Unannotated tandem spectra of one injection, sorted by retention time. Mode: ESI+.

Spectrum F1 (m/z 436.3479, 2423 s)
strong (>30%): 391.2812 419.3936
medium (5-30%): 418.4191 324.9700 323.1089 428.3916 324.0752 426.8848 351.1915
weak (<5%): 307.2382 373.8614 392.2490 377.3010 327.0387

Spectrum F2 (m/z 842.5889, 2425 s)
strong (>30%): 559.6818 585.9646 811.4348 825.2610 807.1945 587.5948
medium (5-30%): 826.0168 523.7435 573.5604 824.4406 600.5608 599.7153 747.5007 615.7201

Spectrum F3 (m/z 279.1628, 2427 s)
strong (>30%): 261.2376 205.0381 149.0072
medium (5-30%): 223.1854 167.0514 251.2745 262.2336 243.2652 202.9341 205.9276 238.1443 181.1773
weak (<5%): 154.0824 221.2169

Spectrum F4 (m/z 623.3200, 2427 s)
strong (>30%): 623.3231
medium (5-30%): 434.1620 511.1949 435.1645 117.0112 417.1600
weak (<5%): 272.2122 271.2090 336.1848 433.1594 279.1174 280.1195 510.1962 273.2137

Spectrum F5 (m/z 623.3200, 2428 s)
strong (>30%): 567.3082 417.1637
medium (5-30%): 511.2628 566.1903 510.3254 434.3104 605.4178 272.3164 336.2714 433.1721 337.2278 435.3090 280.2537
weak (<5%): 563.3945

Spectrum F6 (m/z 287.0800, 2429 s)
strong (>30%): 177.0155 269.2454
medium (5-30%): 224.9858 245.2994 217.1667 231.1530 259.2396 161.0065
weak (<5%): 241.1918 213.1437 243.2194 223.0553 227.1790 229.0649

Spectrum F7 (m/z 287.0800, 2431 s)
strong (>30%): 177.0695
medium (5-30%): 269.2850
weak (<5%): 244.2730 225.1485 259.3213 178.0059 245.3103 243.1869 223.0300

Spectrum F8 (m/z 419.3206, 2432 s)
strong (>30%): 195.0715 313.3048 127.0644
medium (5-30%): 401.3466 177.0534 275.0237 133.1264 89.1255 402.2161 375.3356 383.2358 149.0573 293.2302 363.0302

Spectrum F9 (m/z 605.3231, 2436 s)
strong (>30%): 279.1175 271.2083 335.1807 605.3210 215.1456
medium (5-30%): 213.1660 223.0549 243.1783 159.0820 297.1299 193.0436 361.0977 98.1131 121.1022

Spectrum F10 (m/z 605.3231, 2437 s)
strong (>30%): 335.1717 549.3288 279.1359 271.2718
medium (5-30%): 493.1384 297.1725 587.5532 215.0959 241.1268 353.1600 159.1365 588.4456 233.1807
weak (<5%): 243.2054

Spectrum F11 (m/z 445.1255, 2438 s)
strong (>30%): 429.0078
medium (5-30%): 427.3248 307.2126 436.8999
weak (<5%): 426.4366 341.1125 400.0515 330.1272

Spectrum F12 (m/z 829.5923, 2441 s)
strong (>30%): 573.5281 219.2388 572.4247 812.3909
medium (5-30%): 545.6426 769.3013 811.4209 809.9315 547.7133 602.5692 813.5867 549.6030 786.1017 588.5735

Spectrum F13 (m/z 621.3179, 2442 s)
strong (>30%): 621.3171 509.1908
medium (5-30%): 433.1589 271.2088 279.1175 335.1808 453.1280 223.0544 215.1455 565.2544
weak (<5%): 213.1662 159.0822 243.1772 377.0954

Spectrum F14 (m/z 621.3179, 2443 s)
strong (>30%): 565.2731 509.2286
medium (5-30%): 335.1738 271.1754 433.2005 241.1834 279.1198 453.1502 565.9031
weak (<5%): 215.2173 377.2352

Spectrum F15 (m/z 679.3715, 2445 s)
strong (>30%): 661.2183 662.4013
medium (5-30%): 619.2963 664.7288 601.2628 596.9637 395.4001 443.2999 643.1846 593.9452 533.4910 507.5349 440.4287 345.1525

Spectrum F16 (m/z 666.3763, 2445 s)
strong (>30%): 621.3160 509.1897
medium (5-30%): 565.2537 335.1802 279.1170 453.1267 271.2083
weak (<5%): 433.1588 223.0542 215.1456

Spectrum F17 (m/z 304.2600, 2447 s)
strong (>30%): 304.2642
weak (<5%): 232.0432 215.1277 295.8134 167.1411 171.9464 230.8449

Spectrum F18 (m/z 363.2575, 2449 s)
strong (>30%): 247.0719 149.0406 345.3639 99.1235
medium (5-30%): 195.1202 265.0919 303.1682 251.1112 133.0967
weak (<5%): 290.3390 177.1254 275.1920 233.1970 237.1618

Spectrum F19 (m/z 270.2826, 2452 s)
strong (>30%): 158.1239 252.2546
medium (5-30%): 253.1906 214.1246 215.1476 227.1935
weak (<5%): 158.9128 141.0753 254.1055 139.1273 223.2600 193.0173 138.1708 163.0533

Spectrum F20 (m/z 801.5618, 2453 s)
strong (>30%): 219.1482 784.5345
medium (5-30%): 783.6799 545.6102 728.2771 203.1442 716.0322
weak (<5%): 560.5258 726.9502 573.6282 643.2966 574.5157 685.7434 756.9714

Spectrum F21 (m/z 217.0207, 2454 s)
strong (>30%): 199.1348 155.0901 173.0919 158.0653
medium (5-30%): 176.0996 157.1803 159.1948 185.2238 135.0534 175.1115 161.1880 133.9000 147.0217 91.1004

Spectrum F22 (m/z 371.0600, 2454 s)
strong (>30%): 195.0382
medium (5-30%): 329.0106 116.9692 310.9997 268.9524 371.0583
weak (<5%): 353.0473 285.0128 355.0735 159.0166 118.9848 192.8996

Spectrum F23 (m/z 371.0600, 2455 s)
strong (>30%): 355.0587 329.0031
medium (5-30%): 353.1535 259.2801 194.9915 311.0748 129.0227 295.0662 352.3589
weak (<5%): 355.6924 147.0391 241.1277 328.3130 325.2867

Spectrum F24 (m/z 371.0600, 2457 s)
strong (>30%): 355.0797 328.9688
medium (5-30%): 353.1909 259.1564 195.0584 295.0490 311.0257 241.2127
weak (<5%): 147.0179 111.1068 354.3897 287.0423 325.3092 129.1255

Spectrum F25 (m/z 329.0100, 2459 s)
strong (>30%): 98.9854
medium (5-30%): 174.9941 176.9911 268.2664 195.0383
weak (<5%): 253.0000 251.0022

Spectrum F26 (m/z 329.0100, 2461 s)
strong (>30%): 252.9935 251.0005
medium (5-30%): 268.2515 311.1878 174.9986 177.0563
weak (<5%): 269.3145 320.2867 253.9495

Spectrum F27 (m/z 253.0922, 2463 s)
strong (>30%): 235.1368 211.0555 192.9992 195.0136
medium (5-30%): 175.0924 177.0500 217.2477 197.1831 123.1610 151.1291 99.0937 236.1046 225.1986 189.1423

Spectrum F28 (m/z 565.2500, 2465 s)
strong (>30%): 509.2680
medium (5-30%): 335.1935 271.1976 548.2054 279.0665 556.3207 281.2975 309.3764 282.2567 453.0740 547.4576 508.5990
weak (<5%): 179.1174 557.3208

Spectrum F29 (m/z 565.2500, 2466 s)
strong (>30%): 509.2313
medium (5-30%): 335.1847 547.5479 548.5485 271.2883 453.2659
weak (<5%): 327.3599 281.2815 215.0965 279.1781 507.2675 377.1222 487.5276 522.1678

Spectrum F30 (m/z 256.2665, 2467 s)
strong (>30%): 238.2485 239.2921 228.1503 180.0696 214.2195 196.1101 197.0534 224.2446
medium (5-30%): 185.9124 210.2315 211.0477 230.2008 215.0861 140.0102

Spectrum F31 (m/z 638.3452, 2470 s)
strong (>30%): 621.5557 582.3060
medium (5-30%): 581.2244 620.9124
weak (<5%): 629.5102 371.3245

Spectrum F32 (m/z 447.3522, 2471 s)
strong (>30%): 289.1899 430.9804 141.1599 429.3619 307.1838
medium (5-30%): 149.0544 391.3179 387.2312 386.4005 411.3318 225.1982 388.2974 361.3698 420.4557

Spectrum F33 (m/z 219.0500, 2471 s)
strong (>30%): 219.0496 141.0018
medium (5-30%): 105.0458 95.0502

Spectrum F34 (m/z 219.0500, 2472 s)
strong (>30%): 140.9751
medium (5-30%): 201.1508 175.1817 121.1189 176.8901 202.1573 111.1084
weak (<5%): 178.0459 173.1875 143.1050 113.1259

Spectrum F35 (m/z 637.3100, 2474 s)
strong (>30%): 581.2481 525.1845
medium (5-30%): 393.0899 337.0266 637.3075 469.1212
weak (<5%): 353.1916 147.1187 239.0492

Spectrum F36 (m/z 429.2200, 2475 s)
strong (>30%): 429.2148
medium (5-30%): 359.0321 98.9853 341.0217 208.9556 149.0464
weak (<5%): 317.0885 167.0577 225.0452 318.9251

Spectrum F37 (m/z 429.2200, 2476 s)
strong (>30%): 341.0556 318.9132
medium (5-30%): 411.3841 341.9722 359.1118
weak (<5%): 317.1715 209.0529 412.4680 309.2812 368.9805 410.7421

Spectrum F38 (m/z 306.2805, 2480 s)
strong (>30%): 288.2916 289.3411 245.1022
medium (5-30%): 278.2805 208.1590 143.1831 161.1966 249.3045 297.8495 220.1223 180.1929 136.1783 179.1041 246.0838

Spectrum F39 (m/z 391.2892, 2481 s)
strong (>30%): 279.1058 148.9707
medium (5-30%): 113.1274 167.0129 373.2513 261.1165
weak (<5%): 279.8634 195.1310 245.0719 304.2102 374.2435 285.3298 128.1288

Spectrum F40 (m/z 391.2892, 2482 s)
strong (>30%): 279.1194 148.9919
medium (5-30%): 113.1233 167.0110 261.0923 373.3701
weak (<5%): 195.2095 331.2859

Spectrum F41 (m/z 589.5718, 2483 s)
strong (>30%): 306.2275 571.4443
medium (5-30%): 572.5455 327.3656 554.4294 573.3130 545.6168 530.2211 559.0607 526.4729 581.3424 529.3472 307.2646 361.1694

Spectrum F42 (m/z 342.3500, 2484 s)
strong (>30%): 205.1281 325.9893 314.2367 138.0940 178.2085 196.8347 101.0054 97.1033

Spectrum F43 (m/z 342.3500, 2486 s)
strong (>30%): 324.3024 325.1975 334.2701 243.0135
medium (5-30%): 297.2325 286.3198 307.3615 282.2658 279.1506 200.1990 95.0301 283.0611 313.1069 209.9720

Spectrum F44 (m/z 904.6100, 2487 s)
strong (>30%): 477.1714 605.6866 604.4600
medium (5-30%): 886.5599 623.5389 844.3706 619.6000 772.8823 602.6213 648.6075 649.5013 824.5872 621.5890 397.4228

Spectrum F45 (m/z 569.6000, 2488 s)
strong (>30%): 285.2516 286.3326 284.2238 552.4091
medium (5-30%): 551.5408 525.3781
weak (<5%): 553.2065 311.2340 529.6989 533.2640 325.2244 353.2993 534.2836 367.2573

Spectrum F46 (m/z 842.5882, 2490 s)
strong (>30%): 825.4417 824.5623 565.1545 586.5255 587.6108 585.5654 826.3647
medium (5-30%): 667.6931 599.5155 425.2678 558.6106 588.6887 747.1416 627.8768

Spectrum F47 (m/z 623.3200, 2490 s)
strong (>30%): 623.3221 434.1616 435.1634 433.1566
medium (5-30%): 147.1178 244.9998 117.0112 148.1212 378.0955 272.2129 273.2147 379.1026 223.0532 224.0570

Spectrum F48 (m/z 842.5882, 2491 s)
strong (>30%): 825.1268 824.0072 559.3455 599.6073 557.4138
medium (5-30%): 631.4438 587.5443 826.1581 757.2141 822.9869 299.2751 415.8634 758.1981 652.7437

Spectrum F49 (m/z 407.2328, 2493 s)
strong (>30%): 111.1180 136.9738 182.9796
medium (5-30%): 164.9689 407.2292 108.9795 301.2046 113.1135
weak (<5%): 395.7943 150.1340

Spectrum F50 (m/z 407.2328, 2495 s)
strong (>30%): 295.0716
medium (5-30%): 182.9191 277.0745
weak (<5%): 389.3198 111.1001 136.9500 249.0151

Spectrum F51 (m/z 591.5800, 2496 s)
strong (>30%): 574.4451 531.3210
medium (5-30%): 255.2371 573.3330 580.7185 309.1984 308.3030 569.0342 497.3222 310.2675 517.4138 575.3840 528.3266 533.3892

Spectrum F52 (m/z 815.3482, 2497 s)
strong (>30%): 195.0689
medium (5-30%): 797.2463 797.9141 559.5212 775.2671 772.7031 545.4724 770.9171 560.4681 532.2993 798.6256 558.6216 752.9403 741.1501

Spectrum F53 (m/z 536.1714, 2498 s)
strong (>30%): 299.0648 149.0463 281.0539 415.0413
medium (5-30%): 167.0569 344.9798 359.0313 223.0654 221.0869
weak (<5%): 239.0968 341.0219 355.0717 303.8647 225.0441

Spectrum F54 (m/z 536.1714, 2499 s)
strong (>30%): 519.0729 503.0782
medium (5-30%): 280.9836
weak (<5%): 517.4898 528.0336 490.4619

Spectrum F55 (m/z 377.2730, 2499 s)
strong (>30%): 149.0250 321.0331
medium (5-30%): 245.0041 135.1174 333.9948 305.8016 156.9759 216.9987 169.2189

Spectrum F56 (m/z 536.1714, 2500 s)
strong (>30%): 519.0766 503.1316
medium (5-30%): 281.0654
weak (<5%): 517.3519 520.0272 527.3090 490.5546

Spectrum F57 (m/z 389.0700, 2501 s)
strong (>30%): 371.2755 372.2440
medium (5-30%): 261.1296 317.2381 361.3387 307.3134 353.7801 304.9597 257.1555 83.0733 345.3284 343.2094 167.0610 333.1952

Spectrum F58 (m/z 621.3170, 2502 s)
strong (>30%): 621.3168
medium (5-30%): 509.1906 433.1587 271.2087 279.1174 335.1806 453.1276 223.0544 215.1454
weak (<5%): 565.2538 147.1183 377.0959 213.1658 243.1768

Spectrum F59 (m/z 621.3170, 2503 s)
strong (>30%): 565.2396 509.1957 621.3168
medium (5-30%): 433.1513 335.1334 271.1900 241.1543 279.0803
weak (<5%): 453.2172 215.0963 566.1756

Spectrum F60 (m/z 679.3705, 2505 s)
strong (>30%): 662.5435 661.5271
medium (5-30%): 594.4858 544.4239 623.3222 413.1923 379.2510 485.4764 184.0993 620.6187 461.4369 412.1593 581.5006 491.5491

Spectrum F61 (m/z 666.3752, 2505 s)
strong (>30%): 621.3162 509.1900
medium (5-30%): 565.2534 335.1803 279.1172 271.2085 453.1274
weak (<5%): 433.1586 223.0539 215.1448 382.2660 383.2704

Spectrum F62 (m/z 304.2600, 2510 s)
strong (>30%): 153.0978 258.3063 262.1424 125.0181 287.2551 248.0287 216.0735 213.2043 259.2917
medium (5-30%): 218.0326 233.1936 215.0267 220.0960 261.2408

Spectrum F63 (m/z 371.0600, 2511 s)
strong (>30%): 195.0382
medium (5-30%): 329.0106 116.9692 311.0000 268.9526 371.0583 353.0476
weak (<5%): 159.0166 118.9849 192.8995

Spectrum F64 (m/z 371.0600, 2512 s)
strong (>30%): 328.9999 355.0835
medium (5-30%): 353.1627 195.0106 311.1188 295.0088 259.1862 329.6629
weak (<5%): 269.0970 287.1666 147.0639 161.0397 253.1447 241.2234

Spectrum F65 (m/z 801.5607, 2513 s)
strong (>30%): 219.1254
medium (5-30%): 784.6671 783.8741 545.5854 728.5575
weak (<5%): 203.1802 643.8251 716.2261 782.4810 792.0454 793.5397 573.4130 730.4432 559.1030

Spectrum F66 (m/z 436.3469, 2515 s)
strong (>30%): 391.2445
medium (5-30%): 418.4353 427.7381 419.4661 324.3173 376.2752
weak (<5%): 322.9771 352.0374 307.0784 210.9680 362.3048 378.2806 325.1860

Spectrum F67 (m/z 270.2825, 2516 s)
strong (>30%): 158.1830 252.3124
medium (5-30%): 253.2321 170.1334 228.2801
weak (<5%): 210.1282 212.1102 225.9599 169.1429 238.2664 237.1767 186.1413 235.2126 211.1725

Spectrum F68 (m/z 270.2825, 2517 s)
strong (>30%): 158.1369 252.2426
medium (5-30%): 253.1930 229.1053 224.1544 260.8612 228.1359
weak (<5%): 185.1576 214.0376 198.1464 159.1603 197.1000 196.1863 171.1516

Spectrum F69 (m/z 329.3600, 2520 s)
strong (>30%): 98.9853
medium (5-30%): 195.0379 174.9939 176.9912 268.2662 268.9530
weak (<5%): 284.2947 252.9995 222.8838 145.8377 172.8282 139.9588 312.7697

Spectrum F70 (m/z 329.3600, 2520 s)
strong (>30%): 252.9772 250.9640
medium (5-30%): 311.0818 268.3030 174.9888 176.9563
weak (<5%): 254.0312 312.1562 252.0493 98.9798 284.0066

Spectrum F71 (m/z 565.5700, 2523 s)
strong (>30%): 509.1887 282.2716 284.3326
medium (5-30%): 335.2599 548.5410 271.2264 547.5594 278.9980 265.2425 377.2175 281.2269
weak (<5%): 505.4324 510.2194 215.0526

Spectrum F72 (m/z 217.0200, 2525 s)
strong (>30%): 199.1270 155.1024 173.0943 176.0775 157.0692
medium (5-30%): 161.0963 135.0559 129.1197 199.9064 201.1259 97.0897 158.0366
weak (<5%): 105.1427

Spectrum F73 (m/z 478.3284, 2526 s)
strong (>30%): 433.3124 460.0022 460.8178
medium (5-30%): 418.2535 468.8806 461.4247 378.3705 307.0825 306.3726 442.3637 435.1595 443.5076 419.7548 421.0688

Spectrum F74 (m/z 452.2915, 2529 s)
strong (>30%): 397.1436 435.3718 407.3289
medium (5-30%): 434.2500 223.0558 279.1818 393.2969 295.2161 417.4261 416.3853
weak (<5%): 227.2639 421.3580 398.1980 159.1477

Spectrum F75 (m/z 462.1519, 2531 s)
strong (>30%): 445.2239
medium (5-30%): 399.4777 417.4762 444.5036 403.2995 402.3408 426.4433
weak (<5%): 451.8607 443.6801 404.2125 371.3659 416.3141 292.0255 269.0044

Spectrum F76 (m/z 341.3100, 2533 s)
strong (>30%): 285.2997 267.2776 95.0576 111.1382
medium (5-30%): 323.2390 109.1311 249.2620 123.1457 83.1049 137.0515 324.2991 193.1483 305.2032 286.2120

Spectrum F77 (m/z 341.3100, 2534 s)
strong (>30%): 285.2998 267.3014
medium (5-30%): 95.1089 109.1369 323.2165 123.1376 249.2610 151.0842 299.2547 265.2951 286.3060 239.2579 305.3246 281.3358

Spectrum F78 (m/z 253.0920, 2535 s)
strong (>30%): 235.2046 193.0043 211.0666 175.0520
medium (5-30%): 177.0441 194.9781 207.1988 197.1808 221.1926 225.1995 179.2072 151.0565 119.1052 141.1819

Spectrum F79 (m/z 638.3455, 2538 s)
strong (>30%): 582.2514
medium (5-30%): 526.1885 581.2493 393.0913 525.1849 394.0939
weak (<5%): 133.0868 337.0271 470.1262 311.2908 625.1304 530.2031 190.0364 233.1635

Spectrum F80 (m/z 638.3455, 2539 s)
strong (>30%): 582.3126 621.4040
medium (5-30%): 581.2818 629.3920
weak (<5%): 620.1744 583.2672 526.2368 630.3633 593.9678 494.4241

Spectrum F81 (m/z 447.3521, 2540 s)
strong (>30%): 289.0612 141.1212 431.1669 429.3744 85.1171
medium (5-30%): 307.1716 430.2993 439.1241
weak (<5%): 180.9353 438.0280 405.2477 317.2691 383.3665 421.9242

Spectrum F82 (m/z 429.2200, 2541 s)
strong (>30%): 341.0263 318.9455
medium (5-30%): 317.1212 411.4090 341.9692 209.0199 393.2986 412.2179 319.8618
weak (<5%): 369.2474 359.1438 408.7695 311.2891 242.9996

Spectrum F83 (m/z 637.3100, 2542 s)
strong (>30%): 581.2489 525.1853
medium (5-30%): 393.0904 637.3091 337.0269 469.1211
weak (<5%): 147.1180

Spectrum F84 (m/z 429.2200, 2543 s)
strong (>30%): 340.9770 318.8832
medium (5-30%): 317.1145 411.3785 373.2312 359.0016 309.3052 208.9047 412.3293
weak (<5%): 410.4396 310.2217 369.1763 342.1224 319.9088

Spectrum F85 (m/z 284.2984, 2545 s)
strong (>30%): 158.1900 267.3154
medium (5-30%): 200.2140 107.0767 239.2580 248.2534 238.1815 144.0804 121.0541

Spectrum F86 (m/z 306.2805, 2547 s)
strong (>30%): 289.2343 288.2296 246.1216 264.2248 268.2739 263.0383 243.1073 235.1892
medium (5-30%): 163.0778 271.3220 149.1462 221.0367 233.9866 283.9287

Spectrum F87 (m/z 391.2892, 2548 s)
strong (>30%): 279.1509 148.9593 113.1141
medium (5-30%): 167.0040 261.0771 373.1644 233.0536
weak (<5%): 251.1777 279.9879

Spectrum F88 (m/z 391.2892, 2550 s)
strong (>30%): 279.0937 148.9890 113.0797
medium (5-30%): 261.1483 167.0698 373.2877 251.1240
weak (<5%): 374.2266 233.1071 279.9447 333.3192 195.2053

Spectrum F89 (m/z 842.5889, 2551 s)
strong (>30%): 824.5385 573.6201 585.5309 825.4310 599.4118 559.4882
medium (5-30%): 557.6495 569.8131 714.4301 563.5050 807.2101 587.5338 833.4193 644.6316

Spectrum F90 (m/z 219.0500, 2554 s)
strong (>30%): 219.0497 141.0019
medium (5-30%): 105.0459 95.0502

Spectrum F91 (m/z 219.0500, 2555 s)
strong (>30%): 140.9511 201.2217
medium (5-30%): 145.1248 175.1254 178.0380 159.8318 135.1487 176.1553
weak (<5%): 105.1253 133.1718 177.1153 149.1249 191.0020 111.1145

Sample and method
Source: Mus musculus
MS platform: LTQ Orbitrap Velos
Preparation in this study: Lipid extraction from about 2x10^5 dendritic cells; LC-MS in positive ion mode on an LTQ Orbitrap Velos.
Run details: method: lipidomics, positive mode, LTQ Orbitrap Velos; treatment: West Nile virus wild type (WNV-NY); time: 8 h; material: dendritic cells
Project: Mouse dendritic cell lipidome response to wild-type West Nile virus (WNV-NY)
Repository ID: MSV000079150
